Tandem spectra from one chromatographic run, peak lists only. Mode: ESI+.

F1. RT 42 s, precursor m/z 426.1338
[349.0873,166]
[331.0748,114]
[323.1062,482]
[305.0983,91]
[255.0417,158]
[243.0446,164]
[190.0736,87]
[189.0693,1000]
[160.0423,499]
[107.0477,102]

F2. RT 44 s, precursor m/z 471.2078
[323.1065,104]
[294.1424,119]
[224.0756,146]
[223.0706,1000]
[209.0914,119]
[195.0770,642]
[189.0691,181]
[174.0580,122]
[132.0652,159]
[122.0597,213]

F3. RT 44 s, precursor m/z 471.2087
[323.1073,99]
[224.0756,171]
[223.0713,1000]
[209.0928,138]
[196.0814,97]
[195.0764,699]
[189.0670,94]
[174.0591,152]
[132.0652,195]
[122.0596,91]

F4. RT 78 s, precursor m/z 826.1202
[623.0279,184]
[622.0296,1000]
[621.9691,58]
[205.0960,103]
[189.0729,55]
[188.0714,289]

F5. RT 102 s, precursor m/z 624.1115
[622.0286,1000]
[540.0052,104]
[477.9897,43]

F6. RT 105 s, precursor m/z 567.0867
[350.0826,107]
[349.0863,324]
[332.0594,147]
[311.0685,329]
[294.0448,134]
[293.0609,238]
[162.0584,97]
[161.0464,171]
[160.0421,1000]
[122.0269,151]

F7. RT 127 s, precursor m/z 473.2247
[322.1474,83]
[294.1475,71]
[224.0743,102]
[223.0710,1000]
[196.0796,65]
[195.0764,457]
[171.0754,50]
[161.0699,66]
[156.0790,55]
[116.0728,126]

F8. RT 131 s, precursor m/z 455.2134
[322.1388,80]
[294.1465,43]
[224.0741,137]
[223.0723,1000]
[196.0812,59]
[195.0769,727]
[161.0719,49]
[143.0808,49]
[133.0778,46]
[116.0714,47]

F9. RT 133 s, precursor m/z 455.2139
[322.1384,84]
[294.1436,96]
[224.0744,133]
[223.0712,1000]
[196.0790,68]
[195.0760,614]
[161.0701,42]
[116.0704,144]

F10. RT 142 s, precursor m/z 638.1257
[558.1683,229]
[399.1312,500]
[350.0845,174]
[349.0856,1000]
[338.0796,163]
[311.0671,197]
[278.1112,174]
[221.0913,322]
[193.0969,905]
[160.0426,464]

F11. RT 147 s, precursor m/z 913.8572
[813.3630,295]
[610.2796,160]
[366.1384,205]
[205.0901,183]
[204.0874,1000]
[186.0792,139]
[168.0645,324]
[163.0604,222]
[138.0546,382]
[127.0396,128]

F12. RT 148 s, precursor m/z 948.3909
[721.3840,195]
[720.3779,687]
[517.2972,284]
[366.1393,242]
[204.0869,1000]
[186.0764,275]
[168.0649,324]
[163.0598,598]
[145.0499,238]
[138.0545,259]

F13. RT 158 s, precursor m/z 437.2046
[349.0872,163]
[294.1463,83]
[239.0704,103]
[224.0730,111]
[223.0711,832]
[217.0587,113]
[195.0771,1000]
[189.0698,175]
[160.0425,388]
[116.0716,155]

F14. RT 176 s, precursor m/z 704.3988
[589.3313,171]
[572.3245,129]
[571.3246,282]
[473.2601,348]
[472.2558,1000]
[445.2614,220]
[444.2608,783]
[374.1913,213]
[373.1885,768]
[345.1917,190]

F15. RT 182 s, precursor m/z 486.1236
[350.0901,105]
[349.0851,494]
[303.0804,67]
[255.0434,116]
[243.0439,64]
[217.0606,185]
[162.0542,121]
[161.0451,75]
[160.0428,1000]
[114.0372,344]

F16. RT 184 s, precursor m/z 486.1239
[350.0879,100]
[349.0862,429]
[309.0537,67]
[255.0432,137]
[243.0432,80]
[217.0617,113]
[161.0453,62]
[160.0428,1000]
[114.0370,245]
[107.0492,65]

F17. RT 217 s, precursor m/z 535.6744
[349.0848,132]
[323.1066,82]
[286.0800,193]
[285.0753,1000]
[217.0607,60]
[189.0693,61]
[177.0543,132]
[160.0424,247]
[122.0582,69]
[114.0366,58]

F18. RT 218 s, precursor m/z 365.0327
[286.0811,186]
[285.0752,1000]
[270.0530,208]
[242.0581,49]
[229.0831,54]
[225.0566,52]

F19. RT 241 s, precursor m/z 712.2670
[712.2673,1000]
[569.2334,21]
[568.2252,72]
[552.2146,65]
[551.2188,162]
[550.2139,509]
[535.2525,22]
[534.2487,84]
[409.2331,28]

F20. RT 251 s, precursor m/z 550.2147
[550.2150,1000]
[536.2401,28]
[534.2458,28]
[532.2013,127]
[518.2557,33]
[516.2438,23]
[514.1948,36]
[409.2373,56]
[373.2181,25]
[148.0036,97]

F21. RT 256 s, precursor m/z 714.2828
[714.2830,1000]
[699.3154,22]
[698.3203,43]
[573.3056,19]
[554.2310,11]
[553.2329,18]
[552.2321,85]
[536.2625,42]
[534.2245,14]
[411.2494,18]

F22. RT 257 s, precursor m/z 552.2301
[552.2313,1000]
[536.2626,54]
[535.2221,45]
[534.2209,99]
[518.2543,43]
[516.2138,30]
[500.2424,53]
[478.2631,18]
[411.2476,33]
[148.0025,49]

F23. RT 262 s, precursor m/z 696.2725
[696.2732,1000]
[680.3044,13]
[576.2350,15]
[536.2169,16]
[535.2230,67]
[534.2198,225]
[518.2531,48]
[516.2102,17]
[500.2433,11]
[148.0046,12]

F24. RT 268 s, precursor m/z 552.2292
[552.2317,1000]
[538.2477,41]
[537.2395,144]
[536.2368,530]
[534.2180,53]
[519.2287,50]
[518.2277,167]
[501.2155,25]
[500.2169,53]

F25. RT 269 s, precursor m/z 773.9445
[499.2920,43]
[498.2889,138]
[481.2812,87]
[480.2779,273]
[464.2685,89]
[463.2709,300]
[462.2678,1000]
[338.2565,65]
[337.2531,238]
[319.2425,56]

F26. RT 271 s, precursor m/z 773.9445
[499.2922,41]
[498.2887,133]
[481.2816,79]
[480.2780,264]
[464.2696,90]
[463.2713,306]
[462.2679,1000]
[338.2566,71]
[337.2532,245]
[319.2425,57]

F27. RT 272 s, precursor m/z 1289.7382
[1033.5935,155]
[1032.5946,328]
[1031.5906,542]
[516.2993,328]
[499.2918,208]
[498.2889,716]
[481.2822,224]
[480.2785,726]
[463.2710,277]
[462.2682,1000]

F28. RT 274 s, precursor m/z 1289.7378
[1033.5962,153]
[1032.5947,307]
[1031.5916,547]
[516.2991,336]
[499.2922,176]
[498.2885,696]
[481.2828,219]
[480.2789,707]
[463.2711,317]
[462.2680,1000]

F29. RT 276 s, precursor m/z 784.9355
[539.2854,250]
[538.2800,736]
[520.2715,278]
[502.2602,192]
[498.2870,135]
[480.2778,239]
[463.2704,320]
[462.2682,1000]
[413.2655,106]
[337.2524,262]

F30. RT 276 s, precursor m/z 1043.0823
[1031.5892,133]
[539.2853,212]
[538.2811,685]
[516.2976,201]
[498.2894,382]
[481.2819,173]
[480.2785,527]
[463.2714,307]
[462.2672,1000]
[337.2523,137]

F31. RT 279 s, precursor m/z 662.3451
[481.2812,57]
[480.2780,211]
[464.2702,88]
[463.2709,306]
[462.2672,1000]
[338.2562,48]
[337.2529,174]
[319.2423,48]
[208.0639,56]
[126.0219,88]

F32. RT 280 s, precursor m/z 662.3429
[481.2815,66]
[480.2767,223]
[464.2711,95]
[463.2700,284]
[462.2677,1000]
[338.2566,42]
[337.2530,223]
[208.0636,59]
[126.0215,99]

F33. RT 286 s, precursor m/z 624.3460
[622.0291,1000]
[540.0071,114]
[477.9905,44]

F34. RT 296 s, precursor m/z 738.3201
[738.3195,1000]
[736.2996,46]
[577.2728,75]
[576.2698,251]
[561.3026,42]
[560.3015,72]
[559.2686,34]
[558.2562,95]
[542.2955,50]
[148.0056,33]

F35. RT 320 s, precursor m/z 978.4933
[524.1368,217]
[523.1285,1000]
[499.7346,129]
[499.2364,300]
[441.3787,139]
[423.3598,265]
[164.0658,171]
[145.0492,206]

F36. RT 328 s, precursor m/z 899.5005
[599.3939,125]
[442.3749,141]
[441.3710,341]
[424.3639,441]
[423.3613,1000]
[405.3549,224]
[203.1757,148]
[163.0603,112]
[161.1350,93]
[141.0188,188]

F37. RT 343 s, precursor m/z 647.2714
[647.2708,445]
[443.1821,123]
[441.1673,139]
[329.1485,65]
[327.1342,94]
[301.1171,109]
[300.1425,200]
[299.1387,1000]
[255.1130,103]
[190.0874,67]

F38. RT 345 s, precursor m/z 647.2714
[647.2740,326]
[443.1787,123]
[441.1678,86]
[327.1342,71]
[301.1177,119]
[300.1421,229]
[299.1391,1000]
[286.1320,82]
[255.1125,119]
[115.0388,92]

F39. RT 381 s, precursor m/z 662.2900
[662.2891,141]
[457.1963,122]
[455.1837,114]
[341.1495,91]
[315.1340,81]
[314.1591,187]
[313.1554,1000]
[255.1129,108]
[205.0972,51]
[190.0852,56]

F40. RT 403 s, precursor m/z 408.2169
[408.2157,1000]
[406.1885,26]
[126.0218,24]

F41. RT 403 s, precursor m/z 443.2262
[438.2210,92]
[422.2094,97]
[421.2092,153]
[420.2099,1000]
[404.1987,64]
[403.2008,131]
[402.1992,718]

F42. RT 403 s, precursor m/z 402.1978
[402.1977,1000]
[400.3444,281]
[342.2751,111]
[341.2741,122]
[311.2963,112]
[301.2100,67]
[283.1918,86]
[199.9941,64]
[85.0299,407]

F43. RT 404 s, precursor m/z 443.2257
[439.2114,56]
[438.2236,149]
[422.2134,61]
[421.2134,218]
[420.2089,1000]
[406.1887,44]
[403.2041,135]
[402.2003,638]
[384.1978,43]

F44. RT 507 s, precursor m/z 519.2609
[519.2611,1000]
[517.3821,71]

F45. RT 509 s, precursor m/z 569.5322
[569.5342,1000]
[551.5202,124]
[332.3032,51]
[131.0897,70]
[117.0376,71]

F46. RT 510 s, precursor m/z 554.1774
[551.6314,688]
[550.6284,241]
[356.0717,363]
[355.0689,1000]
[299.0633,495]
[285.0099,411]
[281.0518,312]
[266.9990,249]
[225.0444,465]
[223.0636,800]

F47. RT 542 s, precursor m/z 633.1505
[633.1501,1000]
[357.0674,88]
[356.0724,40]
[355.0699,52]
[300.0615,28]
[299.0593,25]
[287.0082,29]
[225.0578,31]
[224.0635,22]
[223.0644,41]

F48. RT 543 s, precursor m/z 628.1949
[371.1012,149]
[359.0286,183]
[357.0685,189]
[356.0698,290]
[355.0711,1000]
[299.0620,310]
[285.0107,291]
[281.0518,143]
[225.0449,168]
[223.0634,352]

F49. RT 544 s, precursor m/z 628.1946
[371.1018,243]
[359.0303,185]
[356.0691,358]
[355.0697,1000]
[299.0637,419]
[285.0100,321]
[281.0531,256]
[266.9990,234]
[225.0445,247]
[223.0643,575]

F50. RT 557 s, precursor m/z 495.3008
[495.5714,54]
[495.2989,1000]
[494.5632,133]

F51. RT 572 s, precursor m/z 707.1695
[707.1686,1000]
[431.0874,27]
[361.0291,24]
[359.0313,26]
[357.0675,80]
[356.0729,37]
[355.0714,51]
[301.0605,32]
[299.0633,33]
[223.0648,33]

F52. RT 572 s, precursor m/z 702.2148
[429.0895,248]
[371.1012,264]
[359.0290,409]
[357.0677,213]
[356.0704,398]
[355.0700,1000]
[299.0624,445]
[285.0099,328]
[281.0505,200]
[223.0643,490]

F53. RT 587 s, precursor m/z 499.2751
[499.2768,1000]
[497.3842,96]
[455.3167,45]
[284.8074,60]

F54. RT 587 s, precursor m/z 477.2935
[461.2577,47]
[366.1712,44]
[365.1661,275]
[310.1063,149]
[309.1043,570]
[271.0516,48]
[254.0457,112]
[253.0427,1000]
[184.8891,44]
[147.1166,64]

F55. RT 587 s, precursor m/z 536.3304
[499.2764,406]
[421.2273,135]
[366.1696,220]
[365.1688,1000]
[310.1107,113]
[309.1049,672]
[299.3029,87]
[283.2857,119]
[282.2805,628]
[253.0433,450]

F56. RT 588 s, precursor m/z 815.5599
[815.5591,1000]
[337.1078,90]
[284.8160,54]

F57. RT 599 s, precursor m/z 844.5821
[844.5815,1000]
[785.1892,36]
[784.1907,53]
[783.1839,59]
[781.1951,43]
[588.5466,40]
[389.2522,42]
[342.7731,38]
[284.8201,55]

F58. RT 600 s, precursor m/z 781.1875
[781.1874,1000]
[373.0986,43]
[361.0252,36]
[359.0290,43]
[357.0699,113]
[356.0715,97]
[355.0706,106]
[301.0625,32]
[299.0634,65]
[223.0645,36]

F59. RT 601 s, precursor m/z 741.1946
[415.0365,306]
[359.0282,510]
[355.0693,237]
[341.0189,282]
[300.0631,281]
[299.0620,1000]
[281.0517,568]
[239.0952,263]
[149.0441,336]
[147.0655,290]

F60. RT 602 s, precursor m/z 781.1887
[781.1874,1000]
[431.0890,47]
[373.0934,48]
[361.0256,60]
[357.0671,117]
[356.0700,116]
[355.0694,179]
[301.0592,42]
[299.0675,75]
[223.0645,53]

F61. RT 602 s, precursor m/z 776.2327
[429.0863,247]
[371.1030,367]
[359.0287,310]
[356.0724,287]
[355.0694,1000]
[341.0172,176]
[299.0636,343]
[285.0106,190]
[266.9996,135]
[223.0627,156]

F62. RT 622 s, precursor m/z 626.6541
[625.0370,152]
[624.0330,767]
[623.0313,1000]
[559.0200,75]
[542.0104,71]
[541.0101,154]
[479.9973,52]
[478.9961,58]
[477.9850,55]

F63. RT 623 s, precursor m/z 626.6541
[625.0293,114]
[624.0365,658]
[623.0315,1000]
[622.0198,47]
[559.0194,77]
[542.0130,59]
[541.0124,138]
[540.0092,59]
[355.0682,47]
[190.9003,62]

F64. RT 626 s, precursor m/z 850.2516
[429.0893,266]
[372.1033,154]
[371.1023,530]
[359.0272,290]
[357.0685,188]
[356.0702,445]
[355.0700,1000]
[299.0622,233]
[285.0105,188]
[223.0641,354]

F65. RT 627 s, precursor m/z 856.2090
[856.2072,1000]
[431.0866,79]
[373.0962,96]
[361.0327,75]
[358.0695,96]
[357.0669,195]
[356.0716,155]
[355.0723,283]
[299.0688,101]
[223.0623,116]

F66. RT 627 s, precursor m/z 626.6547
[625.0379,84]
[624.0341,838]
[623.0319,1000]
[560.0226,45]
[542.0126,87]
[541.0040,149]
[478.9934,67]

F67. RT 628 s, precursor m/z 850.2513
[429.0889,224]
[371.1011,314]
[359.0293,300]
[357.0681,186]
[356.0716,303]
[355.0704,1000]
[299.0627,222]
[285.0107,162]
[281.0522,130]
[223.0643,189]

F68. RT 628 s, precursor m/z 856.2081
[856.2076,1000]
[373.0950,85]
[361.0246,91]
[358.0688,177]
[357.0690,302]
[356.0703,254]
[355.0707,275]
[343.0180,86]
[299.0629,93]
[287.0070,85]

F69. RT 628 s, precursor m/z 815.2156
[359.0297,153]
[357.0697,190]
[356.0690,361]
[355.0711,1000]
[299.0630,667]
[285.0074,206]
[281.0513,184]
[239.0956,388]
[221.0840,264]
[149.0443,155]

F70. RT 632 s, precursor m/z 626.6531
[625.0345,99]
[624.0344,653]
[623.0334,1000]
[622.0183,48]
[542.0084,86]
[541.0095,104]
[540.0046,41]
[478.9962,43]
[394.9700,47]

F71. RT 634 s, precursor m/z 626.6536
[625.0433,117]
[624.0351,876]
[623.0312,1000]
[559.0209,44]
[542.0142,86]
[541.0126,137]
[477.9945,45]
[475.9955,50]
[456.9939,52]
[394.9739,61]

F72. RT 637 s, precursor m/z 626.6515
[625.0363,71]
[624.0337,671]
[623.0296,1000]
[622.0255,54]
[559.0209,72]
[542.0084,55]
[541.0071,132]
[478.9914,71]
[476.9969,59]
[331.9584,53]

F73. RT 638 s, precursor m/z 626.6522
[625.0359,97]
[624.0330,721]
[623.0325,1000]
[559.0146,53]
[542.0092,46]
[541.0134,139]
[540.0092,59]
[477.9872,52]
[415.9777,48]
[190.8997,47]

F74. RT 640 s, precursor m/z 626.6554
[625.0413,104]
[624.0332,825]
[623.0322,1000]
[559.0245,57]
[542.0097,53]
[541.0113,110]
[539.9963,57]
[478.9944,66]
[477.9897,61]
[190.9028,45]

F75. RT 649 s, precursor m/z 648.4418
[648.8688,44]
[648.7761,514]
[648.4396,1000]
[648.2362,48]
[648.1058,609]
[647.4676,57]

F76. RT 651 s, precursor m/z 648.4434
[648.4424,1000]
[645.4811,42]
[587.5624,55]

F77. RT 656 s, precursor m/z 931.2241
[931.2250,627]
[929.2239,1000]
[431.0897,106]
[373.0938,103]
[372.1005,121]
[371.1022,105]
[358.0683,178]
[357.0681,286]
[356.0703,289]
[355.0699,194]

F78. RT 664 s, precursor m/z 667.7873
[667.7912,1000]
[467.3019,50]
[371.1583,33]
[312.2971,35]
[311.2923,182]
[285.8151,38]
[190.9013,35]

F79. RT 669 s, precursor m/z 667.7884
[667.7880,1000]
[665.5385,33]
[525.3585,22]
[505.3377,22]
[390.2547,21]
[311.2997,115]
[284.8110,23]
[165.9291,22]
[132.9903,26]
[107.9654,26]

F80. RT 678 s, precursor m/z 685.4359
[685.4360,1000]
[685.3183,11]

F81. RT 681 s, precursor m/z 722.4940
[686.4387,305]
[685.4355,1000]
[663.4625,51]
[607.3845,51]
[551.3290,108]
[495.2657,55]

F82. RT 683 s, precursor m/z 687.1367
[687.1365,1000]
[685.4365,585]
[190.9010,25]

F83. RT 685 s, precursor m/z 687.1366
[687.1356,1000]
[685.5914,22]
[685.4376,399]
[519.2636,17]
[190.9014,24]

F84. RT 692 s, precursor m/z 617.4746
[615.5803,113]
[560.5233,349]
[559.5157,1000]
[558.0157,220]
[540.0063,397]
[477.9908,151]
[475.9973,90]
[393.9725,95]
[289.9476,59]
[80.9457,59]

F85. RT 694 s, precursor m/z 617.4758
[615.5759,84]
[561.5232,70]
[560.5218,323]
[559.5186,1000]
[558.0182,110]
[540.0048,302]
[475.9930,67]
[455.9906,86]
[415.9708,82]
[393.9677,63]

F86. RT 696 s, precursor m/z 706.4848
[706.4865,1000]
[299.0603,46]
[166.1253,48]

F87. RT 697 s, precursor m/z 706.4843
[706.4819,1000]
[559.5220,55]

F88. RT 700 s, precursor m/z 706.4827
[706.4826,1000]
[389.2485,38]
[285.8137,21]
[268.9968,21]
[223.0639,25]

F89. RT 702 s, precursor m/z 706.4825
[706.4824,1000]
[703.5687,21]
[313.1994,19]

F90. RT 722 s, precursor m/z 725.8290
[725.8328,1000]
[723.6101,25]
[685.4368,74]
[418.9895,28]
[226.9465,34]
[218.9206,42]
[216.9233,28]
[158.9628,35]

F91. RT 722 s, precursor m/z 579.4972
[579.4971,1000]
[577.4133,63]
[577.3808,60]
[311.1172,44]
[216.9229,83]
[158.9663,66]
[107.9668,60]

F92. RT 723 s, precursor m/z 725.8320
[725.8282,1000]
[723.6331,39]
[685.4379,30]
[233.9142,35]
[226.9549,31]
[216.9212,31]

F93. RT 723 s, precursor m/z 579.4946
[579.4928,1000]
[577.3875,104]
[255.2330,59]
[218.9223,62]
[216.9220,76]
[184.8913,53]

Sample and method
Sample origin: Acinonyx jubatus
MS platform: maXis
Preparation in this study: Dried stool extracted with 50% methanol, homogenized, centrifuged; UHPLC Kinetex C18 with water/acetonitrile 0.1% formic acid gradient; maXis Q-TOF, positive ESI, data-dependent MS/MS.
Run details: health: healthy; material: feces; treatment: Special Beef diet
Title: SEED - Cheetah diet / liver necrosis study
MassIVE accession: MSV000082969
